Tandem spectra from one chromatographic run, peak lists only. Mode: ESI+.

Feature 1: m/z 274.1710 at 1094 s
    Peak m/z            I
     100.927           27
     107.083           37
     109.070           30
     109.105           32
     112.993           33
     115.052           34
     121.105           31
     130.027           24
     130.054           32
     135.084           30
     137.060           24
     140.961           32
     142.942           32
     144.961          100
     146.951           67
     172.958           76
     174.954           62
     224.106           36

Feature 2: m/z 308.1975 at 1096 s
    Peak m/z            I
     107.051           29
     107.084           30
     110.058           43
     114.951           40
     122.954           32
     123.055           44
     123.079           46
     125.090           25
     135.986           30
     136.042           32
     146.832           93
     147.977           44
     152.902           26
     160.033           29
     170.924           28
     176.963           30
     196.136          100
     197.134           48

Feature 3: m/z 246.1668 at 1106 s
    Peak m/z            I
     100.932          100
     107.084           38
     109.060           52
     109.103           63
     111.079           40
     117.071           39
     119.084           47
     121.064           35
     123.079           51
     123.117           50
     130.913           34
     135.080           36
     138.921           46
     142.082           48
     145.923           37
     152.053           40
     155.088           42
     199.104           33

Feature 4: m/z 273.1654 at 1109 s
    Peak m/z            I
     100.930           16
     107.081           16
     108.086           12
     111.043           26
     120.952           14
     121.099           20
     123.080           26
     123.110           15
     136.886           13
     138.962           16
     142.076           12
     144.961           19
     145.100           20
     162.100           17
     172.955          100
     173.956           32
     174.954           16
     175.111           14

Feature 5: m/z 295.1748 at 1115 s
    Peak m/z            I
     109.062           62
     114.990           46
     118.925           46
     121.100           78
     123.077           53
     129.069           47
     131.083          100
     133.095           52
     134.892           66
     136.928           59
     137.055           83
     142.079           46
     145.064           95
     145.106           79
     148.107           53
     150.975           47
     191.077           59
     200.874           53

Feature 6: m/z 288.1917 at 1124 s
    Peak m/z            I
     100.925           61
     100.968           45
     101.058           51
     101.965           39
     103.017           36
     106.954           40
     107.050           55
     107.084          100
     109.062           43
     111.998           56
     113.056           82
     114.980           68
     118.939           43
     119.088           69
     133.101           62
     138.968           59
     144.916           67
     145.087           51

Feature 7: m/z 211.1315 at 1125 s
    Peak m/z            I
     103.054           57
     105.067          100
     106.075           55
     109.070           57
     115.053           27
     116.058           37
     117.044           76
     117.064           45
     119.081           72
     122.044           31
     131.920           35
     141.069           30
     145.100           51
     145.139           27
     156.048           25
     157.059           30
     158.037           26
     182.085           66

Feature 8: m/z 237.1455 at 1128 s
    Peak m/z            I
     107.085           29
     108.036           25
     117.076           35
     118.920           32
     119.978           30
     123.045           41
     123.084          100
     124.074           30
     129.069           44
     130.038           29
     131.030           29
     131.051           27
     132.060           26
     132.088           33
     134.072           32
     136.887           44
     164.047           35
     177.133           47

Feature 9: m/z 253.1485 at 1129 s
    Peak m/z            I
     100.071            8
     106.032            7
     107.089           14
     108.079            7
     108.984           13
     109.062            7
     111.038            8
     111.081            7
     115.051           12
     116.998           21
     119.086           12
     123.078           19
     135.079           11
     137.095           11
     144.962          100
     146.073            6
     172.955           89
     177.125            6

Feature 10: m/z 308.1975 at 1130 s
    Peak m/z            I
     102.059           13
     102.097           12
     105.068           18
     106.992           14
     109.098           10
     110.948           10
     110.986           13
     113.068           12
     119.092           16
     123.078           31
     131.928           15
     138.098           14
     144.920           11
     164.871           15
     181.016           12
     181.111           11
     196.132          100
     228.916           10

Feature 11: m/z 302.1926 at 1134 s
    Peak m/z            I
     100.930           43
     105.069           43
     108.084           37
     109.063          100
     109.102           49
     110.098           44
     111.045           48
     113.054           40
     119.037           40
     121.100           91
     145.099           40
     149.091           29
     154.972           29
     161.949           31
     178.936           34
     182.099           34
     194.873           35
     201.984           38

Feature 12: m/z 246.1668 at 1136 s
    Peak m/z            I
     100.929          100
     103.053           27
     105.068           55
     106.061           29
     107.079           80
     109.107           28
     111.082           37
     114.917           29
     115.049           28
     119.089           90
     119.981           27
     122.950           49
     123.074           57
     130.889           27
     131.073           32
     140.956           38
     160.114           28
     206.089           28

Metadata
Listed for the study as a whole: rat, mouse
MS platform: 6530 QTOF/MS
Preparation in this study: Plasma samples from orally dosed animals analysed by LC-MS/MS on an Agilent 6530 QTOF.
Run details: time: 4 h; material: plasma
Data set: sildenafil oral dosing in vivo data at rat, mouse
